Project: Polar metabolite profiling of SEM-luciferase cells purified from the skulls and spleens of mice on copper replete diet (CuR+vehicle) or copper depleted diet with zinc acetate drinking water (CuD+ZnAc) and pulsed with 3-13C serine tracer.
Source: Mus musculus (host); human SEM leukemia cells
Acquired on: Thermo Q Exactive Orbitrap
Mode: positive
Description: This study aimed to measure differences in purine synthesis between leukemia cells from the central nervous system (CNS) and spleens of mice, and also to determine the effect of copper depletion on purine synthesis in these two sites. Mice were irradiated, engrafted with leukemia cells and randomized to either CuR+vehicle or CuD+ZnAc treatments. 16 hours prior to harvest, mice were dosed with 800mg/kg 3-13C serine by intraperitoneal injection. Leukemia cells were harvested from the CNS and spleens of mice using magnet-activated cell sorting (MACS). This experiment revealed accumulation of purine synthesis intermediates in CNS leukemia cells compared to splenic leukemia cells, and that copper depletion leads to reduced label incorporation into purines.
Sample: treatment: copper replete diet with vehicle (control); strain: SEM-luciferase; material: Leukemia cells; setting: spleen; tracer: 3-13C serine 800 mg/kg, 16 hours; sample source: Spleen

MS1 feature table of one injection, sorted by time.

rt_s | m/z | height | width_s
673 | 477.056 | 9.7e4 | 13
674 | 467.968 | 1.1e6 | 14
674 | 823.564 | 2.3e5 | 8
674 | 343.279 | 1.3e5 | 64
674 | 411.355 | 1.2e5 | 225
675 | 645.097 | 3.5e5 | 14
675 | 102.091 | 1.2e5 | 19
675 | 150.112 | 1.2e5 | 15
675 | 216.193 | 1.1e5 | 8
677 | 618.165 | 6.9e5 | 34
677 | 823.397 | 2.1e5 | 24
677 | 198.075 | 1.3e5 | 19
677 | 195.076 | 1.1e5 | 9
677 | 472.100 | 1.1e5 | 8
677 | 199.143 | 1.0e5 | 14
677 | 256.221 | 9.8e4 | 14
678 | 413.983 | 1.4e5 | 103
678 | 766.745 | 1.2e5 | 6
678 | 150.127 | 1.0e5 | 28
680 | 621.661 | 6.1e5 | 36
680 | 768.048 | 4.6e5 | 13
680 | 221.146 | 1.7e5 | 14
680 | 156.990 | 1.3e5 | 14
680 | 82.899 | 1.3e5 | 9
680 | 82.898 | 1.1e5 | 9
680 | 174.997 | 1.1e5 | 10
681 | 117.113 | 2.7e5 | 16
681 | 207.107 | 2.1e5 | 12
681 | 160.180 | 1.4e5 | 30
681 | 112.075 | 1.1e5 | 100
681 | 506.224 | 1.1e5 | 25
681 | 134.966 | 1.0e5 | 8
682 | 210.074 | 2.3e5 | 15
684 | 993.684 | 6.8e5 | 25
684 | 592.060 | 1.2e5 | 9
686 | 621.786 | 3.9e5 | 40
686 | 619.913 | 1.7e5 | 14
686 | 612.037 | 1.6e5 | 12
686 | 133.079 | 1.2e5 | 13
686 | 472.310 | 1.0e5 | 38
687 | 590.055 | 1.6e6 | 14
687 | 465.952 | 1.0e6 | 13
687 | 710.474 | 9.2e5 | 43
687 | 635.107 | 9.2e5 | 10
687 | 308.079 | 3.7e5 | 25
687 | 427.061 | 2.6e5 | 20
687 | 766.822 | 2.4e5 | 12
687 | 766.899 | 1.8e5 | 17
687 | 711.975 | 1.7e5 | 6
687 | 623.285 | 1.3e5 | 9
687 | 254.060 | 1.2e5 | 16
688 | 277.093 | 9.5e5 | 12
688 | 993.483 | 6.5e5 | 31
688 | 259.085 | 3.2e5 | 10
688 | 204.145 | 1.9e5 | 20
688 | 320.095 | 1.9e5 | 15
688 | 766.668 | 1.9e5 | 23
688 | 429.062 | 1.8e5 | 16
688 | 264.046 | 1.6e5 | 27
688 | 830.391 | 1.5e5 | 12
688 | 366.048 | 1.3e5 | 20
688 | 308.069 | 1.1e5 | 9
689 | 232.077 | 1.4e5 | 30
691 | 993.884 | 4.9e5 | 25
691 | 484.087 | 1.6e5 | 13
691 | 733.074 | 1.2e5 | 5
691 | 195.076 | 1.0e5 | 12
691 | 358.081 | 1.0e5 | 20
692 | 428.059 | 1.1e6 | 17
692 | 621.159 | 1.1e6 | 18
692 | 711.093 | 5.9e5 | 12
692 | 410.051 | 4.9e5 | 22
692 | 994.084 | 3.0e5 | 42
692 | 669.044 | 2.8e5 | 12
692 | 829.230 | 2.0e5 | 9
692 | 619.132 | 1.9e5 | 12
692 | 671.040 | 1.7e5 | 12
692 | 994.285 | 1.7e5 | 49
692 | 156.080 | 1.1e5 | 17
693 | 322.063 | 1.5e6 | 13
693 | 307.071 | 1.3e6 | 13
693 | 621.285 | 1.3e6 | 30
693 | 827.891 | 1.2e6 | 50
693 | 621.034 | 5.9e5 | 7
693 | 168.989 | 2.6e5 | 14
693 | 993.082 | 2.3e5 | 15
693 | 192.005 | 1.5e5 | 5
693 | 319.063 | 1.3e5 | 10
693 | 844.222 | 1.1e5 | 10
693 | 433.014 | 1.1e5 | 14
693 | 409.055 | 1.0e5 | 13
693 | 363.075 | 1.0e5 | 9
694 | 248.070 | 9.1e5 | 12
694 | 565.948 | 1.3e5 | 7
694 | 150.112 | 1.2e5 | 10
694 | 123.080 | 1.1e5 | 27
694 | 106.086 | 1.1e5 | 10
695 | 97.026 | 5.0e5 | 15
695 | 617.663 | 1.9e5 | 12
695 | 227.063 | 1.8e5 | 18
695 | 230.061 | 1.8e5 | 16
695 | 416.963 | 1.5e5 | 13
695 | 622.162 | 1.4e5 | 17
695 | 258.909 | 1.3e5 | 9
696 | 547.937 | 7.4e5 | 13
696 | 830.643 | 1.5e5 | 24
697 | 710.331 | 1.6e6 | 23
697 | 422.013 | 8.3e5 | 16
697 | 317.036 | 6.9e5 | 27
697 | 215.079 | 6.1e5 | 18
697 | 985.947 | 5.5e5 | 12
697 | 968.920 | 5.1e5 | 10
697 | 545.994 | 4.2e5 | 12
697 | 325.029 | 3.6e5 | 15
697 | 621.910 | 3.2e5 | 21
697 | 522.898 | 3.1e5 | 17
697 | 312.026 | 2.4e5 | 15
697 | 194.084 | 1.7e5 | 69
697 | 561.935 | 1.7e5 | 13
697 | 622.037 | 1.5e5 | 29
697 | 723.896 | 1.5e5 | 9
697 | 196.060 | 1.2e5 | 91
697 | 285.060 | 1.1e5 | 9
697 | 113.034 | 1.1e5 | 15
697 | 734.535 | 1.1e5 | 52
697 | 420.296 | 1.1e5 | 17
697 | 473.235 | 1.0e5 | 55
697 | 154.044 | 9.9e4 | 15
699 | 621.410 | 1.4e6 | 34
699 | 621.535 | 1.1e6 | 27
699 | 404.987 | 9.2e5 | 17
699 | 245.071 | 8.4e5 | 14
699 | 709.615 | 8.3e5 | 39
699 | 625.961 | 5.9e5 | 15
699 | 259.014 | 5.0e5 | 13
699 | 712.044 | 4.0e5 | 22
699 | 528.906 | 3.7e5 | 20
699 | 523.937 | 3.1e5 | 13
699 | 375.204 | 2.4e5 | 17
699 | 578.891 | 2.2e5 | 14
699 | 990.902 | 1.9e5 | 12
699 | 188.115 | 1.8e5 | 14
699 | 277.022 | 1.7e5 | 17
699 | 724.182 | 1.7e5 | 14
699 | 530.000 | 1.6e5 | 14
699 | 426.966 | 1.4e5 | 16
699 | 301.141 | 1.4e5 | 27
699 | 733.007 | 1.3e5 | 7
699 | 289.239 | 1.3e5 | 39
699 | 306.081 | 1.2e5 | 14
699 | 114.115 | 1.2e5 | 20
699 | 403.096 | 1.1e5 | 14
700 | 97.028 | 6.0e5 | 17
700 | 372.929 | 2.3e5 | 14
700 | 647.942 | 1.1e5 | 14
701 | 710.903 | 2.4e5 | 22
701 | 623.409 | 2.1e5 | 10
701 | 352.071 | 1.8e5 | 21
701 | 271.046 | 1.5e5 | 12
701 | 380.099 | 1.3e5 | 7
701 | 423.016 | 1.2e5 | 6
701 | 269.203 | 1.1e5 | 112
701 | 442.074 | 9.6e4 | 7
702 | 927.972 | 4.0e5 | 12
702 | 336.994 | 2.1e5 | 15
702 | 844.722 | 2.1e5 | 15
702 | 766.746 | 1.5e5 | 20
702 | 585.016 | 1.2e5 | 10
702 | 368.297 | 1.0e5 | 39
702 | 129.065 | 9.9e4 | 60
703 | 465.984 | 7.7e5 | 14
703 | 364.048 | 1.6e5 | 17
703 | 417.947 | 1.0e5 | 8
704 | 152.056 | 7.4e5 | 17
704 | 384.058 | 5.3e5 | 17
706 | 406.075 | 1.9e5 | 12
707 | 711.900 | 2.3e5 | 22
707 | 269.021 | 1.7e5 | 30
708 | 750.902 | 1.5e5 | 7
708 | 86.060 | 1.4e5 | 105
708 | 353.308 | 1.0e5 | 88
708 | 142.938 | 1.0e5 | 13
708 | 294.106 | 1.0e5 | 21
710 | 309.997 | 7.0e5 | 12
710 | 830.890 | 3.6e5 | 9
710 | 236.993 | 3.1e5 | 15
710 | 422.070 | 2.2e5 | 17
710 | 310.099 | 1.5e5 | 45
710 | 224.073 | 1.5e5 | 40
710 | 529.951 | 1.4e5 | 50
710 | 389.013 | 1.4e5 | 13
710 | 314.952 | 1.3e5 | 10
710 | 706.621 | 1.2e5 | 7
710 | 203.061 | 1.1e5 | 10
711 | 292.972 | 4.0e5 | 12
711 | 176.994 | 2.8e5 | 14
711 | 357.026 | 2.7e5 | 22
711 | 330.993 | 2.0e5 | 13
711 | 712.616 | 1.9e5 | 50
711 | 289.971 | 1.8e5 | 14
